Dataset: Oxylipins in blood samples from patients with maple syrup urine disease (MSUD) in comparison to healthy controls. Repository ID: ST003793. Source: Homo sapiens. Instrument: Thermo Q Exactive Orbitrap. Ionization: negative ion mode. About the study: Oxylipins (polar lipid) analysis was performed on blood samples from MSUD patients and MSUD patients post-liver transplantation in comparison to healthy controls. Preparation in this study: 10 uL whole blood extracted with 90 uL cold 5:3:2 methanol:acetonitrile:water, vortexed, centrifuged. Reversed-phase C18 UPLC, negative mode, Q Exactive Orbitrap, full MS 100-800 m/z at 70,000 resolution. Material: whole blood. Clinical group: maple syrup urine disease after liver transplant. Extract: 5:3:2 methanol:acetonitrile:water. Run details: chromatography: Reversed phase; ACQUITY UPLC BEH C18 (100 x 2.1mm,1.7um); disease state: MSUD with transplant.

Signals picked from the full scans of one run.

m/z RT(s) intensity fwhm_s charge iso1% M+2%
649.101 38 8.5e5 3 1 28 20
340.864 38 6.5e5 4 - - -
291.084 38 1.3e8 3 1 11 2
302.908 38 4.3e6 3 - - -
352.997 38 1.7e6 3 - - -
338.067 38 1.0e6 3 - - -
354.994 38 1.0e6 3 - - -
410.977 38 6.9e5 4 - - -
462.910 38 6.6e5 3 - - -
329.040 38 1.7e7 4 1 12 7
313.066 38 1.6e7 3 1 10 2
351.022 38 8.2e6 4 1 12 7
154.061 38 3.8e6 6 1 7 -
335.048 38 3.7e6 4 1 13 -
118.929 38 3.4e6 6 - - -
366.996 38 2.9e6 4 1 11 -
424.954 38 2.3e6 4 1 12 44
402.972 38 2.2e6 4 1 13 43
408.980 38 1.8e6 4 - - -
373.003 38 1.6e6 3 1 11 -
386.998 38 1.5e6 4 - - -
388.978 38 1.5e6 4 - - -
384.996 38 1.3e6 5 - - -
633.128 38 9.3e5 3 1 27 -
482.913 38 9.1e5 4 - - -
261.073 38 9.0e5 3 - - -
440.928 38 8.9e5 4 - - -
498.887 38 8.5e5 4 - - -
446.936 38 8.1e5 4 - - -
420.973 39 7.4e5 6 - - -
500.885 39 7.2e5 4 - - -
369.022 39 1.1e6 4 - - -
320.807 39 6.4e5 6 - - -
161.045 39 9.9e5 9 - - -
113.023 39 7.2e5 6 - - -
101.023 39 6.2e5 7 - - -
104.952 40 1.5e6 6 - - -
120.926 40 1.1e6 6 - - -
119.034 40 9.5e5 9 - - -
484.911 40 7.2e5 4 - - -
179.055 40 7.0e6 9 - - -
154.927 40 1.6e6 9 - - -
442.955 40 9.2e5 5 - - -
326.752 40 1.4e6 4 - - -
138.920 40 1.3e6 6 - - -
308.781 40 1.1e6 4 - - -
324.755 40 1.0e6 4 - - -
312.775 40 8.9e5 5 - - -
252.819 40 8.6e5 5 - - -
404.999 40 8.3e5 9 - - -
234.848 40 6.8e5 6 - - -
292.807 40 6.4e5 5 - - -
146.982 41 3.6e6 6 - - -
310.778 41 1.7e6 4 - - -
148.979 41 1.2e6 6 - - -
203.020 41 1.1e6 5 - - -
140.917 41 1.0e6 6 - - -
204.004 41 9.4e5 4 - - -
128.891 41 8.3e5 4 - - -
294.804 41 8.2e5 5 - - -
250.822 41 8.0e5 5 - - -
130.888 41 8.0e5 5 - - -
189.988 41 7.6e5 5 - - -
118.050 41 7.3e5 8 - - -
236.845 41 7.2e5 6 - - -
384.711 41 7.1e5 3 - - -
108.901 41 2.0e7 4 - - -
110.898 41 1.5e7 3 - - -
112.895 41 2.2e6 4 - - -
258.764 41 1.9e6 4 - - -
332.697 41 1.7e6 4 - - -
170.901 41 1.2e6 9 - - -
260.762 41 1.1e6 4 - - -
328.749 41 9.3e5 4 - - -
524.544 41 9.2e5 3 - - -
372.685 41 7.7e5 4 - - -
174.088 41 7.1e5 7 - - -
215.021 41 6.8e5 5 - - -
378.676 41 6.7e5 4 - - -
269.088 41 8.3e6 5 1 11 2
316.723 41 4.6e6 4 - - -
298.752 41 2.8e6 4 - - -
314.726 41 2.6e6 4 - - -
244.787 41 1.6e6 4 - - -
334.694 41 1.4e6 4 - - -
256.767 41 1.4e6 4 - - -
320.718 41 1.3e6 4 - - -
228.813 41 1.2e6 4 - - -
390.656 41 1.1e6 4 - - -
392.653 41 1.1e6 4 - - -
434.638 41 8.6e5 4 - - -
506.573 41 7.7e5 4 - - -
464.588 41 6.7e5 4 - - -
656.436 41 6.7e5 3 - - -
522.547 41 6.6e5 4 - - -
300.749 42 5.0e6 4 - - -
302.746 42 3.7e6 4 - - -
318.720 42 3.4e6 4 - - -
242.790 42 3.0e6 4 - - -
240.793 42 2.0e6 4 - - -
168.857 42 1.9e6 4 - - -
150.886 42 1.9e6 4 - - -
152.883 42 1.9e6 4 - - -
286.772 42 1.8e6 4 - - -
282.778 42 1.7e6 4 - - -
224.819 42 1.7e6 4 - - -
374.682 42 1.6e6 4 - - -
162.956 42 1.5e6 6 - - -
184.831 42 1.5e6 4 - - -
182.834 42 1.5e6 4 - - -
304.744 42 1.4e6 4 - - -
201.038 42 1.2e6 6 - - -
450.612 42 1.2e6 4 - - -
217.036 42 1.1e6 6 - - -
448.614 42 9.9e5 4 - - -
330.700 42 9.4e5 4 - - -
358.708 42 9.4e5 4 - - -
360.705 42 8.6e5 4 - - -
432.640 42 8.4e5 4 - - -
170.854 42 7.7e5 4 - - -
210.842 42 7.5e5 4 - - -
217.038 42 7.3e5 4 - - -
268.801 42 6.9e5 4 - - -
336.692 42 6.5e5 3 - - -
208.845 42 6.5e5 4 - - -
241.960 42 6.3e5 5 - - -
466.585 42 6.2e5 4 - - -
145.061 42 7.6e6 8 1 6 -
284.775 42 2.7e6 4 - - -
226.816 42 2.2e6 4 - - -
376.679 42 1.4e6 4 - - -
508.570 42 8.4e5 4 - - -
288.769 42 7.7e5 4 - - -
180.066 42 7.0e5 12 - - -
130.061 42 6.7e5 6 - - -
452.609 42 6.7e5 4 - - -
582.503 42 6.6e5 3 - - -
526.541 42 6.4e5 4 - - -
197.939 42 6.3e5 6 - - -
277.074 42 1.4e6 3 - - -
181.965 42 9.5e5 6 - - -
267.073 42 8.4e5 6 - - -
185.993 42 7.4e5 4 - - -
215.032 42 1.1e8 6 1 7 34
128.034 42 1.0e7 4 1 6 -
133.013 42 5.3e6 7 1 5 -
135.030 42 4.0e6 8 - - -
191.019 42 3.0e6 8 1 9 -
129.054 42 2.3e6 9 - - -
256.059 42 1.7e6 5 1 11 30
115.039 42 1.5e6 4 - - -
187.041 42 1.4e6 1 - - -
199.037 42 1.3e6 6 - - -
202.997 42 1.3e6 5 - - -
367.105 42 1.2e6 4 1 14 -
275.054 42 9.9e5 7 - - -
115.002 42 8.3e5 4 - - -
131.081 42 7.6e5 8 - - -
167.020 43 4.3e7 7 1 6 -
146.045 43 9.4e6 8 - - -
124.006 43 8.2e6 7 1 3 -
377.086 43 2.1e6 8 1 16 32
131.045 43 1.2e6 7 - - -
217.047 43 9.8e5 6 - - -
183.015 43 8.5e5 5 - - -
161.986 43 7.4e5 7 - - -
539.139 43 6.7e5 8 - - -
147.029 43 6.2e5 8 - - -
197.031 43 9.2e5 4 - - -
134.893 44 1.8e7 4 - - -
132.029 44 8.1e6 10 1 5 -
195.050 44 4.8e6 9 1 8 -
135.893 44 1.9e6 4 1 7 32
277.033 44 1.5e6 4 - - -
168.017 44 7.7e5 6 - - -
136.890 44 5.3e6 4 - - -
611.145 44 4.1e6 5 1 27 10
132.899 44 8.2e5 4 - - -
118.898 45 1.9e6 4 - - -
150.888 45 1.8e6 4 - - -
291.083 46 1.2e8 5 1 10 2
347.040 46 2.9e7 6 1 10 2
346.056 46 5.2e6 5 1 11 -
348.001 46 5.1e6 6 1 7 -
116.927 46 2.8e6 7 - - -
215.067 46 2.8e6 7 - - -
259.022 46 2.3e6 5 1 7 8
229.012 46 1.6e6 6 - - -
376.945 46 1.2e6 5 1 9 -
352.997 46 1.2e6 5 1 11 58
290.088 46 1.0e6 9 - - -
360.971 46 9.0e5 6 - - -
203.067 46 8.7e5 5 - - -
247.093 46 7.7e5 5 - - -
177.039 46 7.6e5 9 - - -
558.064 46 7.5e5 5 1 21 -
144.868 46 6.7e5 4 - - -
261.038 46 6.6e5 5 - - -
343.995 46 3.1e7 6 1 11 2
338.989 46 2.4e7 6 1 7 3
426.022 46 6.4e6 6 1 9 2
306.077 46 5.5e6 9 1 12 6
197.807 46 4.1e6 5 1 2 47
168.990 46 3.0e6 5 - - -
195.810 46 2.9e6 5 - - -
369.006 46 2.5e6 7 1 17 7
342.000 46 2.0e6 6 1 10 -
184.985 46 1.7e6 6 - - -
302.908 46 1.4e6 6 - - -
565.048 46 9.9e5 5 1 18 -
338.067 46 8.4e5 5 - - -
261.073 46 8.0e5 5 - - -
132.945 46 7.4e5 5 - - -
233.078 46 6.6e5 6 1 12 -
445.018 46 6.5e5 4 - - -
116.070 47 1.0e6 7 1 8 -
389.061 47 7.1e5 4 - - -
130.086 48 1.3e6 7 - - -
166.974 48 3.8e6 6 - - -
264.952 48 3.1e7 6 1 4 2
389.051 48 9.6e5 4 1 11 -
134.046 49 1.1e6 7 - - -
505.988 49 7.6e5 6 - - -
100.998 51 6.7e5 2 - - -
128.034 52 1.3e7 2 1 6 -
611.145 52 5.4e6 4 1 25 10
306.077 52 3.6e6 2 1 13 6
191.019 52 2.4e6 3 1 7 -
203.049 52 1.5e6 2 1 11 -
117.018 52 1.4e6 2 - - -
180.066 52 1.1e6 2 - - -
231.044 52 1.1e6 2 1 14 -
420.145 52 1.0e6 2 1 22 -
197.031 52 9.9e5 2 - - -
340.117 52 9.2e5 2 - - -
135.030 52 8.5e5 1 - - -
290.088 52 8.2e5 2 - - -
187.041 52 8.2e5 1 1 17 -
185.056 52 8.1e5 2 - - -
245.114 52 7.8e5 2 - - -
181.000 52 7.8e5 1 - - -
373.210 52 7.5e5 2 - - -
169.061 52 7.0e5 2 - - -
267.074 52 6.5e5 2 - - -
390.134 52 6.3e5 2 - - -
291.084 53 2.9e7 7 1 11 2
164.071 53 1.4e7 2 1 10 -
203.082 53 8.5e6 2 1 10 -
106.040 53 7.8e6 1 - - -
130.086 53 7.6e6 2 1 6 -
103.039 53 4.5e6 2 1 4 -
132.029 53 1.3e6 7 - - -
259.130 53 1.0e6 2 - - -
418.129 53 1.0e6 2 1 20 -
715.802 53 8.5e5 2 2 67 -
133.013 53 8.4e5 3 - - -
443.125 53 7.8e5 2 - - -
217.029 53 7.8e5 4 - - -
127.050 53 7.1e5 62 - - -
146.982 53 6.3e5 3 - - -
154.061 53 6.2e5 11 - - -
215.032 53 1.9e6 4 - - -
146.045 53 9.8e5 7 - - -
168.990 53 9.1e5 7 - - -
215.067 53 7.7e5 11 - - -
179.056 53 6.6e5 6 - - -
113.034 53 6.4e5 8 - - -
343.995 54 2.6e7 19 1 12 2
348.001 54 4.6e6 8 1 9 2
369.006 54 4.2e6 14 1 15 -
161.986 54 3.3e6 3 1 4 4
342.000 54 1.7e6 19 - - -
313.066 54 1.4e6 11 1 13 -
329.040 54 9.5e5 7 - - -
184.985 54 8.7e5 29 - - -
259.023 54 8.4e5 7 - - -
347.040 54 1.4e7 11 1 11 2
338.989 54 1.2e7 14 1 7 3
302.908 54 1.4e6 12 - - -
134.893 54 1.4e6 7 - - -
115.039 55 9.5e6 4 1 5 -
426.023 55 4.3e6 23 - - -
109.039 55 3.6e6 22 1 6 -
163.062 55 1.3e6 7 1 9 -
125.034 55 1.2e6 8 - - -
120.055 55 1.1e6 65 - - -
124.050 55 9.0e5 22 - - -
183.077 55 8.7e5 5 - - -
107.024 55 8.7e5 7 - - -
140.045 55 7.6e5 7 - - -
110.035 55 7.6e5 21 - - -
175.062 55 7.0e5 6 - - -
152.045 55 6.4e5 6 - - -
106.040 56 9.4e6 3 1 7 -
181.050 56 2.7e6 3 1 10 -
217.065 56 2.1e6 3 1 16 -
136.050 56 1.9e6 7 - - -
122.035 56 1.8e6 7 - - -
132.055 56 1.1e6 20 1 8 -
130.040 56 1.0e6 19 - - -
145.051 56 9.5e5 7 - - -
121.039 56 9.0e5 8 - - -
107.035 56 8.8e5 7 - - -
360.971 56 8.7e5 22 - - -
121.051 56 7.5e5 20 - - -
111.019 56 6.5e5 9 - - -
162.066 56 6.4e5 10 - - -
164.046 56 6.4e5 7 - - -
138.055 56 5.3e6 2 - - -
148.051 56 1.6e6 7 - - -
134.035 56 1.1e6 7 - - -
166.061 56 7.0e5 7 - - -
106.040 57 8.1e6 17 - - -
505.989 58 6.2e5 29 - - -
264.952 58 3.8e7 54 - - -
138.055 61 1.0e7 7 1 7 -
182.045 61 1.5e6 7 1 11 -
266.956 62 8.1e5 53 - - -
190.054 62 1.7e6 4 - - -
265.956 62 1.5e6 53 - - -
143.070 63 1.8e6 6 1 8 -
117.054 64 7.7e7 5 1 6 1
185.042 64 1.3e6 5 1 7 -
175.013 64 8.3e5 10 - - -
247.014 64 8.1e5 5 - - -
257.101 64 7.0e5 3 - - -
159.065 65 7.8e5 7 - - -
460.176 65 6.4e5 6 1 22 -
377.136 66 1.1e6 4 1 16 -
172.990 66 7.4e6 6 1 6 4
263.104 67 5.1e6 5 1 14 -
474.192 67 8.1e5 8 1 22 -
212.002 68 3.9e6 7 1 9 5
129.054 69 3.2e7 11 - - -
359.125 70 2.5e6 7 1 18 -
130.058 71 2.2e6 11 - - -
224.056 71 1.1e6 8 - - -
269.080 72 1.9e6 6 1 10 -
363.869 72 1.1e6 58 - - -
310.051 72 7.1e5 9 1 14 -
420.181 73 1.0e6 11 1 22 -
166.974 73 3.7e6 27 - - -
286.934 74 3.5e6 56 - - -
155.082 78 1.1e6 57 - - -
126.055 78 8.1e5 57 - - -
140.070 78 6.9e5 53 - - -
113.071 82 9.9e5 54 - - -
208.061 82 8.1e5 12 1 10 -
173.081 86 6.5e5 12 - - -
462.192 88 2.9e6 16 - - -
121.028 88 1.9e6 25 1 7 -
106.040 91 6.2e6 11 - - -
150.066 91 1.5e6 63 - - -
164.082 91 1.0e6 62 1 9 -
125.071 91 9.0e5 59 - - -
127.086 91 7.4e5 58 - - -
178.098 92 1.4e6 60 - - -
158.977 92 9.3e5 44 - - -
187.006 93 4.0e7 14 1 8 4
131.070 93 4.3e6 16 1 6 -
123.055 93 8.7e5 65 - - -
166.098 93 6.3e5 59 - - -
463.195 95 6.2e5 16 - - -
106.040 104 7.0e6 20 - - -
163.062 108 8.4e5 28 - - -
145.051 109 6.2e5 29 - - -
204.066 111 1.0e6 4 1 12 -
295.028 113 1.4e6 6 1 15 -
331.134 115 1.7e6 3 1 14 4
476.171 115 7.8e5 6 1 21 -
359.125 116 7.5e6 6 1 20 2
202.090 117 9.0e6 3 1 11 4
270.078 117 1.8e6 3 1 12 4
434.197 117 4.1e6 10 1 22 2
156.011 117 2.4e6 4 - - -
116.927 118 9.0e6 142 - - -
252.045 118 3.9e7 4 1 11 4
254.067 118 7.4e5 7 1 12 -
320.032 119 6.6e5 4 1 13 -
117.927 120 1.1e6 124 1 9 -
171.102 120 1.1e6 5 1 9 -
216.106 120 8.1e5 3 - - -
130.086 121 2.0e6 14 1 7 -
116.070 121 7.7e5 15 - - -
144.044 122 3.3e6 5 1 10 -
238.072 123 2.2e6 4 1 13 -
245.096 123 1.6e6 4 1 10 4
294.056 124 7.5e7 5 1 12 4
330.032 124 1.1e6 4 1 15 40
198.022 124 2.8e6 4 1 8 4
492.202 124 1.8e6 4 1 24 -
362.043 124 1.6e6 5 1 14 5
589.118 124 1.0e6 2 1 32 -
625.095 124 1.0e6 3 1 29 38
460.176 124 3.2e7 6 1 22 3
134.046 124 3.9e6 74 - - -
482.158 124 2.4e6 6 1 21 3
306.077 124 1.1e6 8 1 10 -
488.208 124 9.6e5 8 1 28 -
225.069 125 6.6e5 5 2 23 -
